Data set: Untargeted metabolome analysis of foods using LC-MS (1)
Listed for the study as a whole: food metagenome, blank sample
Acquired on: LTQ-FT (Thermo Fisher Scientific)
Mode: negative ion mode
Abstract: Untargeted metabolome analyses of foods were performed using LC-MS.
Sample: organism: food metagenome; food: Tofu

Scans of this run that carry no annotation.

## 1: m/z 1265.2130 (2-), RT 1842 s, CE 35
646.455 / 0.012
879.053 / 0.017
888.162 / 0.027
1069.825 / 0.012
1077.898 / 0.035
1086.411 / 0.012
1108.396 / 0.013
1141.064 / 0.043
1148.634 / 0.020
1157.499 / 0.017
1165.581 / 0.016
1177.750 / 0.013
1184.584 / 0.013
1185.640 / 0.015
1204.469 / 0.020
1208.364 / 0.018
1213.350 / 0.022
1216.420 / 0.015
1217.485 / 0.026
1225.500 / 0.274
1226.539 / 0.065
1234.477 / 0.857
1235.222 / 0.123
1238.669 / 0.014
1239.611 / 0.029
1242.816 / 0.013
1243.494 / 1.000
1247.795 / 0.320
1248.726 / 0.081
1294.667 / 0.014
1302.589 / 0.013
1346.832 / 0.014
1417.698 / 0.014
1659.656 / 0.011
1775.833 / 0.012
1993.337 / 0.745

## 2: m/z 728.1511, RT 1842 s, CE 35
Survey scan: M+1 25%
208.152 / 0.017
211.117 / 0.031
262.096 / 0.025
272.946 / 0.133
305.019 / 0.029
321.214 / 0.065
325.178 / 0.021
328.222 / 0.018
329.090 / 0.023
339.273 / 0.490
346.085 / 0.750
357.265 / 0.044
367.377 / 0.022
368.271 / 0.031
381.191 / 1.000
385.115 / 0.021
399.115 / 0.186
408.092 / 0.329
426.190 / 0.043
442.963 / 0.086
461.187 / 0.814
510.361 / 0.043
539.415 / 0.028
578.098 / 0.026
582.296 / 0.027
586.044 / 0.036
630.279 / 0.057
647.189 / 0.041
651.994 / 0.056
679.415 / 0.028
683.238 / 0.046
686.524 / 0.029
699.887 / 0.039
709.782 / 0.047
710.928 / 0.047
711.648 / 0.051

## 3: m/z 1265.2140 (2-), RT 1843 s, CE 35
482.331 / 0.021
592.612 / 0.010
887.489 / 0.025
1049.319 / 0.044
1058.626 / 0.024
1068.559 / 0.035
1086.297 / 0.036
1108.166 / 0.062
1121.611 / 0.019
1135.257 / 0.034
1176.205 / 0.012
1184.919 / 0.014
1186.128 / 0.013
1188.383 / 0.014
1204.612 / 0.011
1206.484 / 0.059
1216.825 / 0.016
1218.647 / 0.014
1222.055 / 0.012
1225.655 / 0.272
1226.327 / 0.055
1234.328 / 0.883
1239.103 / 0.044
1243.177 / 1.000
1243.913 / 0.034
1247.536 / 0.246
1302.676 / 0.023
1462.199 / 0.011
1562.939 / 0.024
1757.652 / 0.016
1776.360 / 0.012
1982.241 / 0.010
1989.744 / 0.044
1996.560 / 0.011

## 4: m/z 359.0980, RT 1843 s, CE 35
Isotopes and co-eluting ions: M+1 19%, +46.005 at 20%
153.054 / 0.014
181.983 / 0.033
191.098 / 0.054
196.964 / 1.000
239.261 / 0.015
313.081 / 0.014
314.145 / 0.012
315.268 / 0.025
341.271 / 0.044

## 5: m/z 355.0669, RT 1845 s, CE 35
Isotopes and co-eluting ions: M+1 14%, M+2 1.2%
128.904 / 0.024
147.009 / 0.031
173.081 / 0.028
190.962 / 1.000
209.076 / 0.316
309.052 / 0.015
337.055 / 0.127

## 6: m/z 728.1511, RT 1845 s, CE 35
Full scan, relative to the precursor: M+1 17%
339.020 / 0.207
381.217 / 0.375
408.095 / 0.624
461.150 / 1.000
572.962 / 0.407
625.534 / 0.141
648.315 / 0.517
694.916 / 0.404
704.829 / 0.118

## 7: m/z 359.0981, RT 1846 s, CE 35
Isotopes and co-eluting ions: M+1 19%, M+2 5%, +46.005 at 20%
182.041 / 0.028
190.987 / 0.053
197.019 / 1.000
312.972 / 0.012
341.069 / 0.037

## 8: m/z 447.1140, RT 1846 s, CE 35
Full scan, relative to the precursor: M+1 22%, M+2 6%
134.017 / 0.045
150.974 / 0.119
152.005 / 0.387
152.953 / 0.099
160.926 / 0.132
163.048 / 0.323
177.009 / 0.203
179.017 / 0.294
179.987 / 0.043
192.999 / 0.064
207.030 / 0.264
219.167 / 0.076
237.084 / 0.076
240.935 / 0.049
253.193 / 0.083
255.201 / 0.056
271.125 / 0.478
297.221 / 0.215
303.121 / 0.280
315.127 / 1.000
320.244 / 0.048
329.178 / 0.057
345.199 / 0.080
353.136 / 0.078
357.001 / 0.064
359.244 / 0.091
385.211 / 0.072
401.201 / 0.152
403.215 / 0.271
404.103 / 0.061
405.350 / 0.057
411.407 / 0.089
413.475 / 0.062
416.051 / 0.092
429.149 / 0.741
430.264 / 0.057

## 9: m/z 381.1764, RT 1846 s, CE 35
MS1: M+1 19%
109.060 / 0.010
118.965 / 0.017
128.919 / 0.011
131.076 / 0.010
173.036 / 0.048
201.096 / 0.151
211.102 / 0.026
215.099 / 0.041
219.157 / 1.000
220.157 / 0.031
235.140 / 0.024
261.077 / 0.099
283.181 / 0.017
293.089 / 0.011
303.269 / 0.012
335.179 / 0.174
336.661 / 0.027
345.135 / 0.025
346.286 / 0.019
363.138 / 0.114

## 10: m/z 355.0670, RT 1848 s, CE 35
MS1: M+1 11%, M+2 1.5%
128.930 / 0.017
147.008 / 0.053
173.080 / 0.029
190.956 / 1.000
209.099 / 0.377
309.035 / 0.011
337.086 / 0.128
338.160 / 0.010

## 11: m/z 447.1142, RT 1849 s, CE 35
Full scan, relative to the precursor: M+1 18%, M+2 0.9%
135.013 / 0.046
143.126 / 0.058
151.017 / 0.319
151.984 / 0.557
152.965 / 0.106
161.027 / 0.186
162.983 / 0.453
164.045 / 0.036
174.951 / 0.075
177.027 / 0.243
178.982 / 0.282
188.981 / 0.025
191.216 / 0.042
193.053 / 0.038
194.938 / 0.026
205.184 / 0.030
207.019 / 0.313
219.073 / 0.122
225.123 / 0.057
253.081 / 0.051
264.897 / 0.046
271.118 / 0.471
297.132 / 0.073
303.161 / 0.106
315.102 / 1.000
316.153 / 0.085
320.210 / 0.028
341.289 / 0.041
345.304 / 0.048
385.321 / 0.053
401.145 / 0.105
402.961 / 0.163
404.260 / 0.064
410.879 / 0.061
429.039 / 0.287
430.155 / 0.027

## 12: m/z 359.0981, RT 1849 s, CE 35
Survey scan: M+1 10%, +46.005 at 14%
181.993 / 0.045
191.056 / 0.015
196.966 / 1.000
315.149 / 0.011
341.115 / 0.020

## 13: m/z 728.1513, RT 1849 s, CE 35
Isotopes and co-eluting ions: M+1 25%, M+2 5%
208.007 / 0.017
208.852 / 0.021
243.068 / 0.011
261.151 / 0.027
272.883 / 0.070
305.258 / 0.015
320.049 / 0.023
321.360 / 0.029
328.039 / 0.018
339.149 / 0.255
346.229 / 0.402
357.187 / 0.098
372.012 / 0.012
381.185 / 0.529
382.277 / 0.053
399.256 / 0.185
408.156 / 0.402
419.412 / 0.045
430.371 / 0.013
443.335 / 0.027
450.288 / 0.019
455.670 / 0.018
461.205 / 1.000
515.437 / 0.013
567.476 / 0.029
584.502 / 0.016
593.114 / 0.014
613.413 / 0.030
630.517 / 0.042
652.301 / 0.019
654.316 / 0.012
681.875 / 0.023
706.288 / 0.024
708.220 / 0.024
709.890 / 0.077
710.867 / 0.025

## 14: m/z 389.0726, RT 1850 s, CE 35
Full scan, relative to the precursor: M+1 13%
128.891 / 0.055
147.039 / 0.087
172.999 / 0.109
190.950 / 1.000
196.996 / 0.018
208.972 / 0.051
218.989 / 0.011
268.180 / 0.014
296.130 / 0.011
343.057 / 0.078
345.033 / 0.031
353.135 / 0.030
353.969 / 0.013
370.904 / 0.378

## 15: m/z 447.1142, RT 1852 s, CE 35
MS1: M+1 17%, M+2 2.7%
134.051 / 0.033
134.926 / 0.046
144.975 / 0.022
150.940 / 0.165
151.996 / 0.551
153.036 / 0.133
158.856 / 0.029
161.044 / 0.221
161.970 / 0.024
163.030 / 0.456
165.032 / 0.025
175.113 / 0.057
177.068 / 0.237
179.086 / 0.254
187.038 / 0.053
188.884 / 0.025
193.108 / 0.052
195.141 / 0.026
206.994 / 0.187
217.210 / 0.025
219.128 / 0.107
225.186 / 0.060
236.941 / 0.058
253.103 / 0.040
271.109 / 0.531
272.075 / 0.037
297.214 / 0.217
303.148 / 0.064
315.230 / 1.000
316.290 / 0.027
317.156 / 0.024
401.203 / 0.044
403.113 / 0.133
404.274 / 0.048
411.248 / 0.042
429.175 / 0.337

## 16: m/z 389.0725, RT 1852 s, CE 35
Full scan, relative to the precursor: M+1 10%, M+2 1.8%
127.978 / 0.012
129.010 / 0.064
146.887 / 0.073
172.884 / 0.062
190.953 / 1.000
209.076 / 0.033
287.947 / 0.011
315.039 / 0.020
343.197 / 0.020
345.040 / 0.051
370.014 / 0.028
371.150 / 0.323
380.003 / 0.026

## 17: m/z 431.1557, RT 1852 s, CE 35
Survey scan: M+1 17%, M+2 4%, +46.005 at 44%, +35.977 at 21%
136.930 / 1.000
146.110 / 0.034
151.025 / 0.024
161.021 / 0.363
190.967 / 0.075
202.997 / 0.039
205.173 / 0.022
207.051 / 0.022
211.195 / 0.136
211.868 / 0.024
217.968 / 0.053
248.763 / 0.027
257.323 / 0.024
275.132 / 0.036
286.345 / 0.024
293.237 / 0.097
299.105 / 0.403
301.126 / 0.085
305.165 / 0.035
325.232 / 0.034
338.379 / 0.032
341.169 / 0.038
369.127 / 0.140
370.318 / 0.095
372.364 / 0.043
382.808 / 0.102
385.155 / 0.051
387.290 / 0.101
393.940 / 0.026
394.871 / 0.071
396.379 / 0.044
401.317 / 0.025
403.989 / 0.125
410.749 / 0.099
412.142 / 0.175
413.112 / 0.201

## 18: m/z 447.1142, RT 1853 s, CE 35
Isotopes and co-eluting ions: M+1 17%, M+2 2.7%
132.903 / 0.045
151.025 / 0.154
151.999 / 0.477
152.913 / 0.166
153.901 / 0.026
159.020 / 0.020
161.018 / 0.183
162.909 / 0.414
163.965 / 0.057
165.118 / 0.031
175.044 / 0.048
176.992 / 0.317
179.098 / 0.218
187.041 / 0.047
191.093 / 0.027
193.017 / 0.080
194.159 / 0.029
195.082 / 0.047
205.023 / 0.042
207.059 / 0.291
217.015 / 0.031
219.090 / 0.155
225.107 / 0.075
236.966 / 0.054
253.073 / 0.044
271.051 / 0.474
272.179 / 0.053
297.126 / 0.130
315.168 / 1.000
316.150 / 0.155
327.119 / 0.022
359.404 / 0.020
403.152 / 0.241
404.164 / 0.045
429.132 / 0.254
430.166 / 0.080

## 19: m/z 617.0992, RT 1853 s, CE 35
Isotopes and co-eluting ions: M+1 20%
190.996 / 0.173
196.895 / 0.046
209.110 / 0.083
275.330 / 0.097
277.111 / 0.031
291.326 / 0.025
301.164 / 0.051
312.220 / 0.029
327.277 / 0.078
341.372 / 0.059
371.252 / 0.323
374.136 / 0.071
375.406 / 0.046
383.123 / 0.129
389.019 / 1.000
419.152 / 0.138
436.748 / 0.073
437.392 / 0.031
455.667 / 0.026
471.056 / 0.068
473.460 / 0.061
485.715 / 0.034
493.444 / 0.025
524.003 / 0.049
524.898 / 0.031
543.384 / 0.047
555.305 / 0.036
565.916 / 0.047
571.136 / 0.054
573.443 / 0.072
579.413 / 0.128
580.898 / 0.633
581.560 / 0.078
598.709 / 0.221
599.341 / 0.484
608.389 / 0.051

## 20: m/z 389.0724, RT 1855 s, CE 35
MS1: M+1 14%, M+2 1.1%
128.977 / 0.053
146.943 / 0.083
172.992 / 0.073
190.997 / 1.000
197.043 / 0.027
209.029 / 0.042
227.034 / 0.012
327.289 / 0.012
343.133 / 0.024
345.296 / 0.011
371.124 / 0.290

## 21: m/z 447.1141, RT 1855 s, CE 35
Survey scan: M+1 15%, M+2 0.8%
135.038 / 0.067
151.103 / 0.241
152.029 / 0.548
153.084 / 0.123
161.037 / 0.194
162.924 / 0.458
164.156 / 0.065
164.817 / 0.021
175.058 / 0.042
177.060 / 0.232
178.132 / 0.024
179.076 / 0.266
179.974 / 0.027
191.094 / 0.040
193.055 / 0.071
204.895 / 0.025
207.121 / 0.209
207.955 / 0.061
217.045 / 0.047
219.078 / 0.096
220.082 / 0.031
225.113 / 0.040
233.289 / 0.019
237.144 / 0.091
252.956 / 0.028
261.070 / 0.033
271.121 / 0.471
272.199 / 0.102
297.203 / 0.174
315.133 / 1.000
316.190 / 0.176
403.208 / 0.270
404.190 / 0.028
412.061 / 0.020
429.230 / 0.107
430.123 / 0.050

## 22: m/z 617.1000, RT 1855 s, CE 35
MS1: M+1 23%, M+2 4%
172.998 / 0.011
191.104 / 0.224
209.023 / 0.055
222.152 / 0.014
227.178 / 0.024
270.236 / 0.016
292.297 / 0.049
327.130 / 0.068
340.053 / 0.025
341.236 / 0.016
371.155 / 0.293
389.121 / 1.000
401.181 / 0.058
419.139 / 0.164
429.098 / 0.024
431.501 / 0.015
452.085 / 0.044
485.234 / 0.011
488.328 / 0.055
520.707 / 0.027
527.328 / 0.040
528.709 / 0.045
555.057 / 0.030
571.077 / 0.170
580.829 / 0.452
596.798 / 0.026
599.132 / 0.424

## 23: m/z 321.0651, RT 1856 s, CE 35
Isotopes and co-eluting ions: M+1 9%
96.871 / 0.060
115.012 / 0.027
205.040 / 0.030
219.024 / 0.024
241.214 / 1.000
261.166 / 0.013
274.988 / 0.125
277.159 / 0.114
289.038 / 0.014

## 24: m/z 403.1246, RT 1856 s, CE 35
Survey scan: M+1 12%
118.934 / 0.011
123.012 / 0.048
130.957 / 0.016
142.972 / 0.060
151.947 / 0.116
161.118 / 0.104
162.963 / 0.032
167.000 / 1.000
179.137 / 0.247
181.144 / 0.028
183.143 / 0.010
195.062 / 0.016
223.143 / 0.220
235.020 / 0.015
236.957 / 0.018
241.140 / 0.195
242.055 / 0.014
271.182 / 0.019
295.250 / 0.020
305.071 / 0.018
307.009 / 0.012
308.860 / 0.023
341.388 / 0.015
343.030 / 0.022
358.336 / 0.012
359.128 / 0.033
367.074 / 0.022
373.222 / 0.012
385.173 / 0.106

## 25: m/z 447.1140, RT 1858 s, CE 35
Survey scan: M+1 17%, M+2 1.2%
135.096 / 0.033
135.966 / 0.035
151.068 / 0.153
151.953 / 0.434
153.006 / 0.143
159.011 / 0.029
161.008 / 0.192
163.058 / 0.396
164.112 / 0.040
165.023 / 0.027
175.057 / 0.042
177.009 / 0.248
179.049 / 0.271
186.964 / 0.027
193.003 / 0.047
205.069 / 0.034
206.949 / 0.207
208.104 / 0.033
217.046 / 0.032
219.104 / 0.098
225.040 / 0.064
237.055 / 0.059
271.073 / 0.518
272.126 / 0.086
297.154 / 0.121
298.122 / 0.033
315.122 / 1.000
316.206 / 0.166
319.983 / 0.033
401.195 / 0.062
402.228 / 0.032
403.178 / 0.136
404.259 / 0.046
412.154 / 0.033
429.208 / 0.191
430.292 / 0.043

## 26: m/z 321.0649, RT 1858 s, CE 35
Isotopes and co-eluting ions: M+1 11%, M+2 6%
161.025 / 0.014
174.112 / 0.023
205.937 / 0.026
241.134 / 1.000
259.137 / 0.043
275.137 / 0.036
277.101 / 0.018
285.033 / 0.014
303.115 / 0.188

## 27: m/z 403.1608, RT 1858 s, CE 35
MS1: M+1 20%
124.976 / 0.030
142.983 / 0.032
149.070 / 0.042
151.979 / 0.162
158.905 / 0.015
161.058 / 0.064
162.896 / 0.040
166.961 / 1.000
179.114 / 0.251
205.072 / 0.023
223.097 / 0.181
241.145 / 0.106
265.249 / 0.016
357.163 / 0.013
359.244 / 0.024
367.232 / 0.040
369.298 / 0.012
385.242 / 0.168

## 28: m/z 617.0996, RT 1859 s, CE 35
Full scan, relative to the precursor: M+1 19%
190.991 / 0.287
197.109 / 0.055
257.034 / 0.051
320.912 / 0.024
326.997 / 0.111
333.369 / 0.029
341.409 / 0.038
357.368 / 0.071
369.126 / 0.025
371.206 / 0.640
383.270 / 0.192
389.132 / 1.000
411.079 / 0.045
419.204 / 0.302
428.500 / 0.103
437.281 / 0.072
488.311 / 0.069
501.298 / 0.057
502.121 / 0.050
505.278 / 0.026
515.190 / 0.024
530.241 / 0.030
540.736 / 0.032
545.133 / 0.052
568.400 / 0.028
570.114 / 0.127
571.068 / 0.164
578.969 / 0.038
579.740 / 0.031
581.013 / 0.617
581.860 / 0.028
585.585 / 0.046
587.601 / 0.028
598.562 / 0.215
599.242 / 0.543
608.460 / 0.226

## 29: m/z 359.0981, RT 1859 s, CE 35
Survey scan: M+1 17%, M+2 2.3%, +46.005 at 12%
182.130 / 0.040
183.016 / 0.021
184.104 / 0.025
196.996 / 0.756
198.094 / 1.000
224.946 / 0.018
313.762 / 0.016
342.116 / 0.046

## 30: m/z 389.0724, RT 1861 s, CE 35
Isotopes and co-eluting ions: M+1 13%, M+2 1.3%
111.032 / 0.011
129.075 / 0.031
146.919 / 0.120
148.010 / 0.038
173.009 / 0.080
173.971 / 0.011
190.980 / 1.000
192.004 / 0.256
197.131 / 0.014
198.171 / 0.012
209.172 / 0.054
210.096 / 0.038
237.030 / 0.011
293.827 / 0.020
344.363 / 0.013
346.893 / 0.013
351.860 / 0.016
354.064 / 0.066
371.166 / 0.210
372.159 / 0.271
373.677 / 0.011

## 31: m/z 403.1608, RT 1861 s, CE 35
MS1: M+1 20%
118.893 / 0.014
122.952 / 0.046
142.939 / 0.026
149.022 / 0.077
151.975 / 0.197
161.111 / 0.159
166.931 / 1.000
179.151 / 0.287
180.949 / 0.019
205.059 / 0.022
223.057 / 0.150
241.176 / 0.173
305.294 / 0.011
307.210 / 0.020
311.071 / 0.016
329.305 / 0.021
367.053 / 0.023
373.226 / 0.012
385.094 / 0.172

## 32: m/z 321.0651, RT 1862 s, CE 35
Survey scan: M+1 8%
96.855 / 0.061
173.957 / 0.029
187.092 / 0.012
188.093 / 0.019
197.086 / 0.019
204.866 / 0.016
206.144 / 0.024
225.208 / 0.012
241.172 / 1.000
259.179 / 0.054
275.180 / 0.018
277.064 / 0.012
285.031 / 0.017
303.223 / 0.179

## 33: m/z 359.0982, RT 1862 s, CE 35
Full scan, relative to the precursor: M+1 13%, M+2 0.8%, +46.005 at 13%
173.097 / 0.013
182.003 / 0.026
183.112 / 0.025
191.236 / 0.017
196.976 / 1.000
198.059 / 0.997
239.140 / 0.016
279.215 / 0.011
324.201 / 0.014
342.113 / 0.037

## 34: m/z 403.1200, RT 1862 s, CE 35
118.880 / 0.019
122.975 / 0.045
130.902 / 0.016
141.085 / 0.014
143.055 / 0.019
149.166 / 0.055
151.889 / 0.197
158.923 / 0.013
161.084 / 0.176
163.206 / 0.033
167.055 / 1.000
179.087 / 0.391
180.966 / 0.021
223.161 / 0.189
241.152 / 0.166
295.238 / 0.015
305.250 / 0.011
307.210 / 0.010
313.164 / 0.016
325.399 / 0.014
329.017 / 0.026
342.911 / 0.012
357.119 / 0.045
358.845 / 0.044
383.154 / 0.014
385.311 / 0.142

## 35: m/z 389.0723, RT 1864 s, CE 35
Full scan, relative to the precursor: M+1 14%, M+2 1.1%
128.968 / 0.038
129.967 / 0.039
147.043 / 0.088
147.959 / 0.049
172.933 / 0.037
174.008 / 0.017
190.979 / 1.000
192.034 / 0.344
209.038 / 0.043
209.940 / 0.013
328.214 / 0.012
343.398 / 0.012
354.152 / 0.012
371.149 / 0.151
372.141 / 0.251

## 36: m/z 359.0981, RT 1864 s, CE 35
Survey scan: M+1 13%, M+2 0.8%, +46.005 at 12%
182.037 / 0.035
183.055 / 0.022
197.057 / 1.000
198.022 / 0.833
341.184 / 0.014

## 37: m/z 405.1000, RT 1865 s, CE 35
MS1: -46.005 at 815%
119.151 / 0.031
130.959 / 0.035
149.052 / 0.092
159.183 / 0.031
162.042 / 0.075
162.936 / 0.279
167.177 / 0.157
168.153 / 0.208
169.024 / 0.075
180.128 / 0.246
181.117 / 0.141
224.235 / 0.074
225.196 / 0.460
239.987 / 0.034
241.209 / 0.056
242.008 / 0.044
243.301 / 0.085
249.120 / 0.025
270.968 / 0.029
276.164 / 0.093
289.120 / 0.292
309.317 / 0.089
320.149 / 0.259
320.974 / 0.137
327.229 / 0.079
330.138 / 0.052
359.177 / 1.000
360.251 / 0.034
361.247 / 0.242
362.092 / 0.024
369.283 / 0.179
370.418 / 0.029
371.034 / 0.075
374.218 / 0.047
386.345 / 0.137
387.329 / 0.401

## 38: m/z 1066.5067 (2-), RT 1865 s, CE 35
623.768 / 0.029
868.543 / 0.028
900.099 / 0.041
906.134 / 0.090
908.458 / 0.132
909.513 / 0.095
915.218 / 0.436
916.255 / 0.056
923.969 / 0.142
924.595 / 0.063
976.213 / 0.023
992.362 / 0.023
1000.500 / 0.059
1009.401 / 0.042
1027.563 / 0.037
1036.846 / 0.041
1039.857 / 0.021
1040.706 / 0.095
1042.667 / 0.078
1044.125 / 0.026
1046.075 / 0.047
1048.744 / 1.000
1049.657 / 0.303
1051.819 / 0.079
1126.751 / 0.036
1206.496 / 0.092
1207.625 / 0.081
1224.940 / 0.020
1419.559 / 0.021
1668.766 / 0.031
1669.498 / 0.021
1686.798 / 0.023
1687.979 / 0.027
1704.818 / 0.018
1963.618 / 0.020
1983.303 / 0.035

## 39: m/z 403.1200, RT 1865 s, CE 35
123.077 / 0.011
144.994 / 0.010
149.107 / 0.047
152.006 / 0.145
161.142 / 0.134
166.977 / 1.000
179.131 / 0.229
197.114 / 0.021
205.006 / 0.046
223.105 / 0.133
241.172 / 0.201
306.958 / 0.013
329.030 / 0.026
357.099 / 0.035
359.044 / 0.016
385.266 / 0.159

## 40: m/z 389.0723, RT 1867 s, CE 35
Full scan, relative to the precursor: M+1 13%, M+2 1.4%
128.943 / 0.037
147.008 / 0.093
147.987 / 0.028
173.039 / 0.064
174.056 / 0.017
191.022 / 1.000
191.970 / 0.313
197.045 / 0.031
197.951 / 0.016
209.053 / 0.048
210.046 / 0.030
345.955 / 0.014
354.117 / 0.019
371.024 / 0.162
372.112 / 0.163
